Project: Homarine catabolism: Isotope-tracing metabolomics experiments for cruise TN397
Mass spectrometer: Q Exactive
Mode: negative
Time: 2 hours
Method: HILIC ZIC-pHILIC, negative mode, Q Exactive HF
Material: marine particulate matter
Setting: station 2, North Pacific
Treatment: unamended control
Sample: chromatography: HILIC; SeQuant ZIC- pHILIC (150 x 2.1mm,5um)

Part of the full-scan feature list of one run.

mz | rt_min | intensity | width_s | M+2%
101.0232 | 0.08 | 3.8e5 | 5 | -
112.0027 | 0.08 | 3.4e5 | 3 | -
88.0028 | 0.08 | 3.3e5 | 5 | -
128.0343 | 0.08 | 2.9e5 | 4 | -
97.0284 | 0.08 | 9.9e4 | 8 | -
143.0704 | 0.08 | 9.6e4 | 5 | -
224.0381 | 0.08 | 6.2e4 | 5 | -
110.0236 | 0.10 | 4.5e5 | 4 | -
84.0192 | 0.10 | 4.3e5 | 4 | -
110.0430 | 0.10 | 3.8e5 | 3 | -
87.0188 | 0.10 | 3.6e5 | 4 | -
187.0620 | 0.10 | 3.4e5 | 3 | -
112.9981 | 0.10 | 3.1e5 | 6 | -
85.0395 | 0.10 | 2.9e5 | 6 | -
115.0389 | 0.10 | 2.8e5 | 5 | -
189.0776 | 0.10 | 2.7e5 | 3 | -
104.0243 | 0.10 | 2.5e5 | 3 | -
173.0461 | 0.10 | 2.5e5 | 3 | -
154.0614 | 0.10 | 2.1e5 | 7 | -
136.0143 | 0.10 | 2.0e5 | 4 | -
134.8936 | 0.10 | 1.7e5 | 18 | -
115.0026 | 0.10 | 1.5e5 | 11 | -
198.0225 | 0.10 | 1.4e5 | 6 | -
112.0143 | 0.10 | 1.4e5 | 5 | -
116.0342 | 0.10 | 1.4e5 | 8 | -
129.0547 | 0.10 | 1.3e5 | 6 | -
94.0399 | 0.10 | 1.3e5 | 3 | -
201.0777 | 0.10 | 1.2e5 | 3 | -
137.0539 | 0.10 | 1.2e5 | 4 | -
119.0352 | 0.10 | 9.1e4 | 10 | -
143.0353 | 0.10 | 6.2e4 | 13 | -
61.0173 | 0.13 | 4.0e5 | 15 | -
117.0181 | 0.13 | 1.8e5 | 14 | -
124.0869 | 0.14 | 2.5e5 | 8 | -
146.9650 | 0.14 | 1.6e5 | 12 | -
63.9914 | 0.16 | 1.1e5 | 13 | -
211.9463 | 0.16 | 7.9e4 | 4 | -
62.9842 | 0.16 | 6.9e4 | 10 | -
114.9348 | 0.16 | 6.2e4 | 7 | -
99.0188 | 0.17 | 4.1e5 | 36 | -
112.0505 | 0.17 | 1.5e5 | 15 | -
80.0242 | 0.17 | 1.2e5 | 15 | -
110.0712 | 0.17 | 7.5e4 | 14 | -
149.0824 | 0.17 | 7.4e4 | 12 | -
146.0462 | 0.17 | 5.9e4 | 16 | -
201.0888 | 0.17 | 5.5e4 | 8 | -
221.1545 | 0.17 | 5.3e4 | 7 | -
91.0389 | 0.17 | 4.9e4 | 25 | -
243.0998 | 0.19 | 6.3e4 | 9 | -
83.0432 | 0.19 | 5.0e4 | 11 | -
225.0889 | 0.21 | 9.8e4 | 8 | -
213.0884 | 0.21 | 8.1e4 | 16 | -
135.9700 | 0.21 | 7.2e4 | 26 | -
211.0734 | 0.21 | 6.9e4 | 9 | -
189.0887 | 0.21 | 5.4e4 | 9 | -
61.0359 | 0.22 | 6.9e4 | 6 | -
199.1699 | 0.22 | 4.7e4 | 8 | -
88.0392 | 0.24 | 4.8e5 | 28 | -
216.0888 | 0.24 | 9.9e4 | 20 | -
196.0624 | 0.24 | 7.2e4 | 12 | -
176.0823 | 0.25 | 6.5e4 | 12 | -
230.1047 | 0.25 | 6.4e4 | 11 | -
200.0573 | 0.25 | 5.9e4 | 12 | -
114.9350 | 0.27 | 9.6e4 | 7 | -
136.8907 | 0.29 | 5.7e4 | 14 | -
117.9276 | 0.29 | 4.1e4 | 6 | -
121.0590 | 0.30 | 6.1e4 | 55 | -
191.0568 | 0.30 | 4.9e4 | 10 | -
88.9869 | 0.30 | 4.6e4 | 23 | -
102.0549 | 0.32 | 1.7e5 | 22 | -
222.9698 | 0.32 | 4.8e4 | 18 | -
311.1687 | 0.32 | 4.0e4 | 14 | -
473.2828 | 0.36 | 6.1e4 | 22 | -
246.0572 | 0.36 | 5.7e4 | 23 | -
114.9351 | 0.38 | 7.4e4 | 7 | -
229.0843 | 0.39 | 5.2e4 | 12 | -
176.0934 | 0.39 | 4.2e4 | 14 | -
61.0174 | 0.41 | 3.2e5 | 11 | -
61.9981 | 0.41 | 1.4e5 | 50 | -
90.9701 | 0.41 | 4.6e4 | 16 | -
149.0540 | 0.44 | 4.8e4 | 9 | -
61.0362 | 0.45 | 7.6e4 | 23 | -
187.0730 | 0.45 | 6.5e4 | 14 | -
152.0456 | 0.47 | 1.6e5 | 4 | -
80.0242 | 0.47 | 1.0e5 | 13 | -
151.0504 | 0.47 | 7.9e4 | 15 | -
119.0353 | 0.47 | 7.6e4 | 15 | -
154.0613 | 0.47 | 7.5e4 | 6 | -
213.0890 | 0.47 | 7.4e4 | 17 | -
139.0615 | 0.47 | 6.8e4 | 12 | -
85.0031 | 0.47 | 6.5e4 | 10 | -
193.0726 | 0.47 | 6.3e4 | 14 | -
178.0615 | 0.47 | 5.8e4 | 19 | -
141.0661 | 0.47 | 5.7e4 | 5 | -
191.0568 | 0.47 | 5.7e4 | 8 | -
164.0570 | 0.47 | 5.6e4 | 5 | -
178.0726 | 0.47 | 5.2e4 | 6 | -
123.0301 | 0.47 | 4.9e4 | 5 | -
137.0539 | 0.47 | 4.8e4 | 8 | -
177.0411 | 0.47 | 4.2e4 | 9 | -
